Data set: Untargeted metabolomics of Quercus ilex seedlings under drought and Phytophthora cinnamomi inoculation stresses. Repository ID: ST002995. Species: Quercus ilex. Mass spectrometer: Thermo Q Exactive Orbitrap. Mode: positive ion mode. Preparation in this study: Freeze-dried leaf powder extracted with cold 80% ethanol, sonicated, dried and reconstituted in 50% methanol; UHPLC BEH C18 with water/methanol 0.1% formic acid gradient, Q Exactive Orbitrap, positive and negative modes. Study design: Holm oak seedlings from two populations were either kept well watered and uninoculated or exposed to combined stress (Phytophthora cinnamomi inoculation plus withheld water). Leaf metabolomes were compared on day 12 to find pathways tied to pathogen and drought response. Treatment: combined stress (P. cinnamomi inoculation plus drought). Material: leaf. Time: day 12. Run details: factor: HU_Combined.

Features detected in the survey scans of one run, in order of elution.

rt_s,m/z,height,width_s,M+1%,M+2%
681,455.3122,2.8e6,7,-,-
681,173.9845,2.9e6,102,-,-
682,706.1468,1.4e6,3,92,-
690,116.9816,1.4e6,8,-,-
691,603.5423,2.0e6,2,40,-
691,116.9816,1.5e6,10,-,-
692,469.3280,1.0e7,2,32,5
692,447.3448,1.6e6,3,32,-
693,149.0180,1.5e6,27,-,-
694,362.3387,1.5e6,2,-,-
694,116.9822,1.5e6,5,-,-
695,149.0229,2.7e6,14,-,-
696,441.3330,3.9e6,2,25,-
696,203.0523,1.2e7,141,-,-
697,149.0056,1.5e6,27,-,-
699,149.0064,1.5e6,17,-,-
699,116.9815,1.4e6,6,-,-
704,149.0229,2.9e6,12,-,-
704,149.0181,1.4e6,6,-,-
705,116.9818,1.5e6,9,-,-
707,631.5737,1.0e7,2,41,8
707,149.0060,1.7e6,12,-,-
710,116.9817,1.7e6,9,-,-
712,149.0060,1.6e6,19,-,-
712,116.9816,1.6e6,14,-,-
715,149.0181,1.6e6,13,-,-
715,116.9900,1.5e6,9,-,-
720,116.9815,1.6e6,6,-,-
720,961.8025,5.4e6,2,59,26
721,569.3802,6.2e6,2,35,-
722,430.9130,2.0e6,114,-,-
722,492.4403,4.0e6,2,33,-
722,663.4522,2.2e6,2,47,-
722,475.4137,1.5e6,2,-,-
723,513.3696,1.4e7,3,34,5
723,685.4345,8.7e6,2,43,10
723,722.5261,2.6e6,2,49,-
725,929.8242,3.1e6,2,62,-
726,492.8834,1.7e6,114,-,-
727,362.9257,2.5e6,115,-,-
728,149.0060,1.7e6,29,-,-
728,116.9817,1.6e6,9,-,-
728,116.9815,1.8e6,21,-,-
730,149.0181,1.7e6,16,-,-
734,116.9822,1.6e6,14,-,-
734,149.0070,1.5e6,15,-,-
737,149.0182,1.7e6,5,-,-
737,116.9903,1.4e6,5,-,-
738,116.1431,2.6e6,125,-,-
741,424.8960,2.6e6,118,-,-
741,116.9900,1.4e6,12,-,-
744,304.2994,6.6e6,26,-,-
744,122.0962,2.7e6,124,-,-
744,149.0059,1.6e6,5,-,-
744,125.9860,1.3e7,104,-,-
745,133.0023,3.2e6,130,-,-
746,116.9815,1.6e6,10,-,-
747,294.9384,4.6e6,114,-,-
747,204.9567,1.6e6,103,-,-
748,130.1588,2.0e6,139,-,-
748,149.0182,2.1e6,33,-,-
749,201.1192,1.4e6,99,-,-
749,173.9846,2.4e6,15,-,-
750,217.0679,1.5e6,139,-,-
752,116.9901,1.6e6,10,-,-
754,116.9817,1.7e6,6,-,-
754,173.0781,5.9e6,143,-,-
754,269.0968,1.4e6,99,-,-
755,88.1119,7.3e6,138,-,-
755,202.1798,4.0e6,129,-,-
755,356.9088,3.6e6,119,-,-
755,116.9817,1.8e6,6,-,-
756,184.9730,5.8e6,120,-,-
756,116.9818,1.7e6,6,-,-
757,203.1131,1.5e6,96,-,-
757,163.0127,2.7e6,132,-,-
757,168.9955,2.1e6,81,-,-
758,102.1275,1.0e7,138,-,-
758,116.9901,1.5e6,7,-,-
759,576.5345,1.8e6,3,43,-
759,107.0490,1.5e6,3,-,-
759,590.5495,1.5e6,3,35,-
759,615.4288,1.4e6,3,39,-
759,548.5030,1.2e7,3,39,7
759,475.4140,2.5e6,3,30,-
759,562.5190,2.4e6,3,33,-
759,560.5031,2.3e6,3,43,-
759,116.9822,1.5e6,3,-,-
759,362.8747,1.8e6,59,-,-
760,226.9000,2.0e6,84,-,-
761,220.9342,1.0e7,119,-,-
761,300.9044,2.0e6,82,-,-
761,232.9171,2.8e6,85,-,-
761,149.0058,1.9e6,21,-,-
761,201.1000,1.4e6,55,-,-
762,288.9216,8.6e6,118,-,-
762,174.0608,1.9e6,80,-,-
763,116.9815,1.7e6,5,-,-
763,430.8621,1.4e6,88,-,-
764,149.0063,1.8e6,6,-,-
765,158.1536,2.0e6,133,-,-
765,116.9900,1.5e6,8,-,-
766,294.8876,2.1e6,84,-,-
766,551.4425,1.9e6,3,46,-
766,149.0060,1.7e6,4,-,-
767,116.9817,1.5e6,8,-,-
767,199.1302,1.9e6,75,-,-
767,164.9297,1.3e7,87,-,-
768,281.0476,2.3e6,123,-,-
769,120.9659,4.7e6,95,-,-
769,88.0755,1.4e6,148,-,-
769,236.0712,2.4e6,147,-,-
770,137.0657,4.0e6,86,-,-
770,215.0522,3.7e6,146,-,-
770,116.9815,1.6e6,4,-,-
771,149.0062,1.5e6,5,-,-
771,262.9066,1.8e6,51,-,-
772,129.0300,1.9e6,88,-,-
772,129.0520,7.6e6,126,-,-
774,157.0832,3.5e6,116,-,-
776,116.9822,2.0e6,6,-,-
776,116.9816,1.8e6,8,-,-
777,211.1301,1.5e6,129,-,-
778,171.0988,1.9e6,91,-,-
778,151.0448,4.8e6,85,-,-
778,166.0612,3.8e6,84,-,-
779,161.0292,6.1e6,85,-,-
779,185.0057,2.0e6,76,-,-
779,119.0551,6.5e6,80,14,-
779,143.0355,1.7e6,74,-,-
779,108.0806,2.2e6,132,-,-
780,139.0727,5.0e6,58,-,-
780,119.0187,3.8e6,83,-,-
780,116.9812,2.8e6,4,-,-
780,149.0056,2.7e6,8,-,-
780,142.0347,1.3e7,94,-,-
780,167.0581,5.0e6,88,-,-
780,151.0812,3.0e6,82,-,-
780,144.0323,2.2e6,81,-,-
780,110.0085,1.6e6,73,-,-
781,152.9468,7.6e6,112,-,-
781,236.9444,4.6e6,68,-,-
781,183.0988,5.5e6,64,11,-
781,102.0089,3.0e6,76,-,-
781,350.8922,2.5e6,88,-,-
781,141.0884,1.9e6,77,-,-
781,418.8792,1.7e6,97,-,-
781,197.0781,1.5e6,129,-,-
782,105.0395,5.7e6,89,-,-
782,185.1145,8.0e6,67,-,-
782,204.9182,4.0e6,63,-,-
782,338.2318,1.6e6,79,-,-
782,173.9846,3.8e6,22,-,-
782,282.9046,3.5e6,19,-,-
782,216.9791,1.6e6,54,-,-
783,252.9603,2.1e6,46,-,-
784,131.0014,2.2e6,16,-,-
784,217.0380,2.2e6,9,-,-
784,217.0744,2.0e6,12,-,-
784,249.1005,1.5e6,13,-,-
784,203.0587,5.1e6,13,-,-
784,214.9172,4.6e6,8,-,-
784,314.9307,1.6e6,11,-,-
784,278.9696,4.0e6,9,-,-
784,118.9899,3.5e6,15,-,-
784,141.9583,3.2e6,8,-,-
784,88.9523,2.1e6,15,-,-
784,130.9650,1.6e6,12,-,-
784,191.0223,3.3e6,14,-,-
784,330.9409,1.8e6,10,-,-
784,223.0486,1.5e6,14,-,-
785,70.9802,1.2e7,15,-,-
785,88.9908,6.1e6,17,-,-
785,235.0848,3.1e6,14,-,-
785,171.0331,2.5e6,46,-,-
785,246.9434,1.1e7,9,-,-
785,172.0323,1.8e6,58,-,-
785,179.9778,1.4e6,17,-,-
785,167.0224,1.2e7,17,4,-
785,263.0798,4.2e6,11,-,-
785,298.9148,3.5e6,11,-,-
785,145.9541,2.3e6,14,-,-
785,363.1108,1.6e6,11,-,-
785,186.9808,1.5e6,16,-,-
786,143.9588,5.7e6,17,-,-
786,143.9965,2.7e6,14,-,-
786,162.0054,2.2e6,15,-,-
786,136.9538,1.8e6,16,-,-
786,195.0174,1.6e6,15,-,-
786,162.9913,6.6e6,15,-,-
786,163.0274,3.0e6,16,-,-
786,175.0252,1.5e6,34,-,-
786,102.9700,7.3e6,16,-,-
786,205.9875,1.9e6,36,-,-
787,121.9870,4.7e6,20,-,-
787,209.0330,2.1e6,13,-,-
787,318.1179,1.5e6,11,-,-
787,351.0988,2.2e6,14,25,-
787,147.1013,1.9e6,10,-,-
787,130.9874,7.1e6,13,-,-
